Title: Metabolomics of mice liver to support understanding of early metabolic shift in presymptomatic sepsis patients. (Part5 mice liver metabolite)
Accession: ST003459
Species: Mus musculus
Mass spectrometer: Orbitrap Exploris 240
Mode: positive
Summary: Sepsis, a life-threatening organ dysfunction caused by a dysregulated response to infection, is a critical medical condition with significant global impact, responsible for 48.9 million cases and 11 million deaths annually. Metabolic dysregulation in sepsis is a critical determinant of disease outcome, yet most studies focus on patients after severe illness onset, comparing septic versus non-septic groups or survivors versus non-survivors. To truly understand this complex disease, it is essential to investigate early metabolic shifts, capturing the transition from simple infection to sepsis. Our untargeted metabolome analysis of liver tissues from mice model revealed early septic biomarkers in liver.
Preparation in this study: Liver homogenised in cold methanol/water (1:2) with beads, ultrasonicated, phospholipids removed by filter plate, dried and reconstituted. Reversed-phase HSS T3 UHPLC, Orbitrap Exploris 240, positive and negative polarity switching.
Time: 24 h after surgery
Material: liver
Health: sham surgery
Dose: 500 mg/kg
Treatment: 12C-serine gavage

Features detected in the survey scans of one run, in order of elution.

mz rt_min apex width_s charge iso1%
336.192 6.61 1.7e6 3 1 17
797.401 6.61 1.6e6 3 - -
302.207 6.61 1.1e6 3 - -
796.599 6.61 1.0e6 3 - -
607.369 6.61 9.7e5 3 3 100
644.909 6.61 9.2e5 3 2 76
797.602 6.61 8.6e5 3 - -
257.150 6.61 8.5e5 5 - -
612.041 6.61 7.8e5 3 3 111
433.748 6.61 7.7e5 2 - -
331.989 6.61 7.2e5 3 3 82
430.275 6.61 7.1e5 3 3 76
822.411 6.61 6.0e5 3 - -
742.381 6.61 5.9e5 3 - -
664.168 6.61 5.4e5 3 3 121
704.637 6.61 4.9e5 3 - -
938.845 6.61 4.3e5 3 3 85
497.480 6.61 4.0e5 3 - -
171.113 6.61 3.4e5 5 - -
707.645 6.61 3.2e5 3 - -
782.406 6.61 2.8e5 7 - -
685.633 6.61 2.6e5 3 - -
368.161 6.62 2.1e6 5 - -
373.281 6.62 1.2e6 3 - -
646.320 6.62 1.1e6 3 - -
413.755 6.62 1.1e6 3 - -
256.166 6.62 9.2e5 5 - -
524.003 6.62 8.9e5 3 3 105
497.794 6.62 8.7e5 3 2 72
296.158 6.62 7.9e5 5 - -
358.174 6.62 6.6e5 3 - -
574.779 6.62 6.1e5 3 - -
492.269 6.62 4.5e5 3 2 51
707.395 6.62 4.2e5 3 - -
398.231 6.62 3.9e5 3 - -
503.262 6.62 3.8e5 3 - -
742.716 6.62 3.6e5 3 - -
581.668 6.62 3.6e5 3 - -
247.144 6.62 2.9e5 3 - -
517.315 6.62 2.4e5 4 - -
449.441 6.63 2.1e6 3 - -
401.287 6.63 1.7e6 3 - -
504.613 6.63 1.3e6 3 3 68
709.387 6.63 1.2e6 3 3 133
580.070 6.63 1.2e6 3 - -
579.819 6.63 1.1e6 3 2 78
566.795 6.63 9.3e5 3 - -
567.045 6.63 9.2e5 3 - -
553.660 6.63 9.1e5 3 - -
772.756 6.63 8.5e5 3 3 133
566.544 6.63 7.4e5 3 - -
449.642 6.63 7.1e5 3 - -
756.917 6.63 7.0e5 3 - -
554.329 6.63 6.8e5 3 - -
574.528 6.63 5.8e5 3 - -
213.160 6.63 5.1e5 5 - -
586.003 6.63 5.0e5 3 - -
829.984 6.63 4.8e5 2 - -
567.296 6.63 2.9e5 5 - -
807.394 6.63 2.8e5 3 - -
201.123 6.63 2.5e5 3 - -
799.602 6.64 1.2e6 4 - -
800.004 6.64 9.5e5 3 - -
831.617 6.64 8.9e5 3 - -
623.842 6.64 8.7e5 4 2 53
831.414 6.64 8.0e5 3 - -
623.591 6.64 7.8e5 4 2 106
548.988 6.64 7.4e5 3 - -
800.203 6.64 7.2e5 3 - -
831.218 6.64 7.1e5 3 - -
831.822 6.64 6.0e5 3 - -
509.285 6.64 4.9e5 3 - -
671.445 6.64 4.7e5 3 - -
704.070 6.64 4.4e5 3 - -
757.418 6.64 2.8e5 3 - -
831.455 6.64 2.5e5 5 - -
336.138 6.65 1.5e6 3 - -
799.803 6.65 1.3e6 3 - -
377.146 6.65 1.3e6 3 - -
607.847 6.65 9.3e5 3 2 58
559.802 6.65 9.2e5 3 2 57
867.033 6.65 7.8e5 3 - -
327.137 6.65 7.8e5 4 - -
596.329 6.65 7.6e5 3 - -
961.482 6.65 6.5e5 3 - -
799.400 6.65 5.9e5 3 1 66
668.874 6.65 5.9e5 3 - -
350.206 6.65 4.0e5 5 - -
754.919 6.65 3.5e5 3 - -
699.401 6.65 3.2e5 5 - -
649.687 6.65 2.9e5 5 - -
703.369 6.65 2.1e5 3 - -
294.145 6.66 2.0e6 3 - -
203.139 6.66 1.8e6 3 - -
585.367 6.66 1.4e6 3 2 48
338.205 6.66 1.4e6 5 - -
318.202 6.66 9.8e5 3 - -
899.466 6.66 9.5e5 3 2 104
598.657 6.66 7.6e5 3 3 118
676.359 6.66 7.1e5 3 3 102
450.237 6.66 7.0e5 3 - -
766.607 6.66 6.8e5 3 - -
450.488 6.66 6.4e5 3 - -
766.809 6.66 5.8e5 3 - -
569.654 6.66 5.3e5 3 - -
607.642 6.66 5.2e5 3 - -
373.245 6.66 5.1e5 4 - -
708.740 6.66 4.0e5 3 - -
654.108 6.66 3.1e5 3 - -
618.287 6.66 3.1e5 3 - -
571.338 6.66 2.5e5 5 - -
675.384 6.66 2.4e5 7 - -
577.280 6.68 2.0e6 3 2 79
308.160 6.68 1.2e6 3 - -
646.883 6.68 1.2e6 3 - -
604.985 6.68 8.1e5 3 - -
474.245 6.68 7.7e5 3 - -
426.603 6.68 7.5e5 3 - -
658.000 6.68 7.2e5 3 3 138
392.218 6.68 6.8e5 3 - -
611.359 6.68 6.4e5 4 2 68
646.408 6.68 5.3e5 5 - -
710.384 6.68 4.5e5 5 - -
784.407 6.68 3.1e5 5 - -
602.369 6.68 2.5e5 3 - -
452.044 6.69 1.5e6 2 - -
477.618 6.69 1.4e6 3 3 89
550.284 6.69 1.4e6 3 - -
451.843 6.69 1.3e6 3 - -
452.244 6.69 1.2e6 3 - -
568.831 6.69 1.0e6 2 - -
741.383 6.69 1.0e6 3 3 118
601.356 6.69 6.7e5 4 2 81
493.238 6.69 6.2e5 3 - -
455.245 6.69 5.9e5 3 - -
199.180 6.69 4.4e5 5 - -
534.311 6.69 4.3e5 3 - -
807.426 6.69 4.0e5 3 - -
652.379 6.69 3.5e5 5 - -
582.330 6.69 3.2e5 3 - -
346.197 6.69 2.9e5 7 - -
633.685 6.69 2.8e5 3 - -
684.398 6.69 2.7e5 3 - -
708.381 6.69 2.1e5 8 - -
239.137 6.70 2.1e6 3 - -
811.745 6.70 1.9e6 3 3 137
845.427 6.70 1.4e6 3 3 100
469.606 6.70 1.1e6 3 3 86
621.321 6.70 9.3e5 3 1 37
702.379 6.70 8.2e5 3 3 76
375.130 6.70 7.0e5 3 - -
662.722 6.70 6.7e5 3 - -
726.409 6.70 6.5e5 4 - -
451.262 6.70 6.1e5 3 - -
185.128 6.70 6.1e5 3 - -
761.421 6.70 5.7e5 3 1 49
579.525 6.70 5.2e5 3 - -
701.878 6.70 5.0e5 3 - -
609.061 6.70 4.9e5 3 2 92
634.320 6.70 4.7e5 2 2 95
609.312 6.70 4.6e5 3 - -
592.313 6.70 3.6e5 4 - -
579.727 6.70 3.2e5 3 - -
828.962 6.70 2.7e5 3 - -
366.202 6.70 2.3e5 4 - -
354.200 6.71 2.1e6 3 - -
554.811 6.71 1.7e6 5 2 67
643.356 6.71 1.6e6 3 2 87
670.850 6.71 1.5e6 3 2 76
605.336 6.71 9.3e5 3 2 73
382.177 6.71 8.3e5 3 - -
674.051 6.71 5.2e5 3 - -
201.123 6.71 4.2e5 3 - -
207.057 6.71 3.9e5 3 - -
469.289 6.71 3.5e5 3 - -
789.411 6.71 3.4e5 4 - -
850.433 6.71 2.9e5 3 - -
537.952 6.71 2.5e5 3 - -
681.843 6.71 2.3e5 3 - -
559.344 6.72 1.4e6 3 2 69
562.317 6.72 8.0e5 4 3 79
703.429 6.72 7.8e5 3 - -
536.798 6.72 4.7e5 3 2 101
493.956 6.72 3.8e5 3 - -
627.345 6.72 3.1e5 3 - -
167.107 6.72 2.9e5 7 - -
797.759 6.72 2.1e5 3 - -
556.302 6.72 2.1e5 5 - -
73.065 6.72 2.0e5 5 - -
185.117 6.72 2.0e5 9 - -
903.999 6.72 1.9e5 5 - -
520.332 6.73 1.7e6 3 - -
237.123 6.73 1.2e6 3 - -
269.147 6.73 1.1e6 3 - -
297.142 6.73 8.9e5 3 - -
435.248 6.73 8.6e5 3 - -
723.604 6.73 6.7e5 4 - -
275.113 6.73 6.7e5 6 - -
723.805 6.73 6.0e5 3 - -
724.005 6.73 5.5e5 3 - -
768.731 6.73 4.5e5 3 3 155
816.751 6.73 4.4e5 3 - -
408.250 6.73 4.2e5 3 - -
512.779 6.73 3.9e5 3 - -
904.252 6.73 3.8e5 3 2 95
904.504 6.73 3.7e5 3 - -
746.400 6.73 3.6e5 5 - -
713.384 6.73 3.2e5 5 - -
703.610 6.74 2.0e6 3 2 58
728.871 6.74 1.6e6 2 - -
703.358 6.74 1.4e6 3 2 118
937.477 6.74 1.4e6 3 3 152
481.314 6.74 1.0e6 3 - -
728.622 6.74 9.3e5 3 2 141
729.374 6.74 6.6e5 3 - -
971.159 6.74 6.2e5 3 3 147
649.362 6.74 5.6e5 3 - -
407.265 6.74 5.3e5 3 - -
357.215 6.74 5.1e5 3 - -
713.423 6.74 4.2e5 3 - -
143.107 6.74 1.9e5 18 - -
525.298 6.75 2.0e6 3 2 61
309.181 6.75 1.5e6 3 - -
263.142 6.75 1.3e6 2 - -
755.896 6.75 1.3e6 3 2 81
561.819 6.75 8.9e5 3 - -
566.810 6.75 8.7e5 3 2 69
480.587 6.75 7.7e5 3 3 86
283.126 6.75 6.3e5 3 - -
732.627 6.75 6.2e5 3 - -
302.149 6.75 5.7e5 3 - -
243.170 6.75 4.9e5 3 - -
637.361 6.75 4.4e5 3 - -
593.667 6.75 4.3e5 3 3 99
415.238 6.75 4.0e5 3 - -
610.326 6.75 3.7e5 5 - -
743.395 6.75 3.2e5 3 - -
793.431 6.75 3.0e5 4 2 73
718.406 6.75 2.7e5 3 3 132
705.350 6.75 2.6e5 3 - -
435.271 6.75 2.5e5 3 - -
727.389 6.75 2.2e5 5 - -
415.255 6.75 2.2e5 4 - -
681.349 6.75 2.1e5 3 - -
132.102 6.76 1.3e6 3 - -
473.961 6.76 1.3e6 3 3 74
501.270 6.76 1.2e6 3 - -
490.289 6.76 1.1e6 3 2 70
519.720 6.76 1.1e6 3 2 51
764.918 6.76 9.7e5 3 2 58
491.256 6.76 8.4e5 3 - -
403.236 6.76 8.3e5 3 3 70
245.150 6.76 7.5e5 3 - -
775.940 6.76 6.3e5 3 - -
732.376 6.76 5.9e5 3 - -
642.352 6.76 5.0e5 3 - -
882.024 6.76 4.5e5 3 - -
706.864 6.76 4.3e5 3 - -
800.175 6.76 4.2e5 4 - -
500.768 6.76 4.0e5 3 - -
120.081 6.76 3.8e5 3 - -
206.154 6.76 3.7e5 3 - -
820.439 6.76 3.3e5 3 - -
626.356 6.76 2.7e5 3 - -
183.102 6.76 2.0e5 27 - -
393.731 6.77 1.9e6 3 2 52
362.208 6.77 1.8e6 5 1 24
634.682 6.77 1.6e6 3 3 96
86.096 6.77 1.5e6 3 - -
782.954 6.77 1.3e6 3 - -
291.134 6.77 1.3e6 3 - -
309.145 6.77 1.2e6 3 1 32
303.132 6.77 1.2e6 3 - -
824.499 6.77 1.0e6 3 2 92
626.388 6.77 9.1e5 3 - -
786.456 6.77 8.6e5 3 1 34
660.885 6.77 6.2e5 3 - -
913.113 6.77 6.0e5 3 - -
691.374 6.77 5.2e5 3 - -
589.329 6.77 5.2e5 3 - -
894.794 6.77 4.5e5 3 - -
800.431 6.77 4.3e5 4 - -
799.761 6.77 4.2e5 3 - -
709.385 6.77 3.8e5 5 - -
166.086 6.77 2.7e5 3 - -
822.440 6.77 2.6e5 3 - -
699.375 6.77 2.4e5 3 - -
797.437 6.77 2.2e5 3 - -
657.368 6.77 2.1e5 3 - -
564.359 6.78 1.4e6 3 - -
783.098 6.78 7.4e5 3 - -
472.783 6.78 7.1e5 3 - -
913.278 6.78 6.3e5 3 - -
782.670 6.78 5.5e5 3 - -
613.332 6.78 4.6e5 3 - -
913.445 6.78 4.4e5 3 - -
783.242 6.78 4.1e5 3 - -
702.419 6.78 3.3e5 3 - -
571.797 6.78 3.3e5 3 - -
684.386 6.78 2.6e5 7 - -
233.102 6.78 2.6e5 5 - -
530.330 6.80 9.3e5 3 - -
572.815 6.80 8.4e5 3 - -
623.838 6.80 5.6e5 3 - -
652.348 6.80 5.0e5 8 - -
676.758 6.80 5.0e5 3 - -
193.143 6.80 4.3e5 5 - -
655.351 6.80 4.3e5 3 - -
744.407 6.80 3.8e5 3 2 93
796.438 6.80 3.4e5 3 3 136
796.990 6.80 2.7e5 3 2 116
768.933 6.80 2.3e5 3 - -
117.091 6.80 2.2e5 7 - -
435.228 6.81 1.4e6 3 - -
677.858 6.81 1.2e6 3 2 64
457.210 6.81 1.1e6 3 - -
423.258 6.81 9.3e5 3 - -
328.127 6.81 8.9e5 3 - -
617.675 6.81 8.0e5 3 3 76
640.327 6.81 6.3e5 3 - -
529.279 6.81 6.1e5 5 - -
299.139 6.81 4.4e5 3 - -
713.633 6.81 3.6e5 4 - -
531.807 6.81 3.2e5 3 - -
713.432 6.81 2.9e5 3 - -
564.788 6.81 2.8e5 3 - -
779.420 6.81 2.5e5 3 - -
578.308 6.81 2.3e5 3 - -
607.336 6.81 2.2e5 3 - -
352.221 6.82 1.3e6 3 - -
295.129 6.82 1.1e6 3 - -
533.314 6.82 8.8e5 3 - -
835.286 6.82 7.1e5 3 3 78
716.390 6.82 5.7e5 3 - -
716.246 6.82 5.5e5 4 - -
364.190 6.82 5.4e5 3 - -
716.103 6.82 5.4e5 3 - -
565.315 6.82 4.7e5 3 - -
835.118 6.82 4.5e5 3 3 217
533.983 6.82 4.5e5 3 - -
340.163 6.82 2.9e5 3 - -
488.308 6.82 2.6e5 3 - -
839.474 6.83 8.5e5 3 2 80
681.705 6.83 7.7e5 3 3 104
847.470 6.83 7.2e5 3 2 92
773.424 6.83 6.1e5 3 - -
792.192 6.83 5.5e5 3 - -
627.582 6.83 4.2e5 3 - -
792.091 6.83 2.9e5 3 - -
836.107 6.83 2.3e5 3 - -
707.385 6.83 2.1e5 3 - -
742.408 6.83 1.9e5 4 - -
210.110 6.84 2.1e6 3 - -
495.821 6.84 2.0e6 3 2 64
696.796 6.84 1.4e6 3 - -
718.883 6.84 1.4e6 3 2 86
696.595 6.84 1.1e6 3 - -
441.250 6.84 1.0e6 3 - -
673.590 6.84 9.8e5 3 - -
696.996 6.84 8.6e5 3 - -
608.385 6.84 8.6e5 3 - -
673.791 6.84 8.4e5 3 - -
580.832 6.84 7.4e5 3 - -
603.345 6.84 6.6e5 3 - -
673.992 6.84 6.5e5 3 - -
188.128 6.84 6.4e5 3 - -
479.591 6.84 6.4e5 3 3 91
870.743 6.84 6.2e5 3 - -
841.989 6.84 5.9e5 3 - -
338.205 6.84 5.3e5 2 - -
696.397 6.84 5.3e5 3 1 25
841.735 6.84 4.7e5 3 2 76
561.660 6.84 4.5e5 3 - -
673.392 6.84 4.4e5 3 - -
697.196 6.84 4.1e5 3 - -
399.697 6.84 4.1e5 5 - -
561.493 6.84 3.9e5 3 - -
713.709 6.84 3.6e5 3 3 80
674.191 6.84 3.3e5 3 - -
556.809 6.84 2.9e5 5 - -
572.338 6.84 2.6e5 5 - -
152.107 6.84 2.5e5 3 - -
125.096 6.84 2.5e5 5 - -
722.392 6.84 2.2e5 8 - -
688.358 6.84 2.1e5 3 - -
714.388 6.85 1.5e6 3 3 99
557.334 6.85 1.4e6 3 1 28
854.476 6.85 1.4e6 3 2 93
569.986 6.85 1.2e6 3 3 97
498.832 6.85 8.7e5 3 2 60
631.817 6.85 7.7e5 2 - -
714.902 6.85 7.4e5 3 - -
466.292 6.85 6.9e5 3 - -
433.248 6.85 3.8e5 3 - -
153.091 6.85 2.9e5 4 - -
764.404 6.85 2.7e5 7 - -
654.362 6.85 2.7e5 5 - -
316.166 6.85 2.6e5 4 - -
673.357 6.85 2.4e5 4 - -
811.430 6.85 2.4e5 3 - -
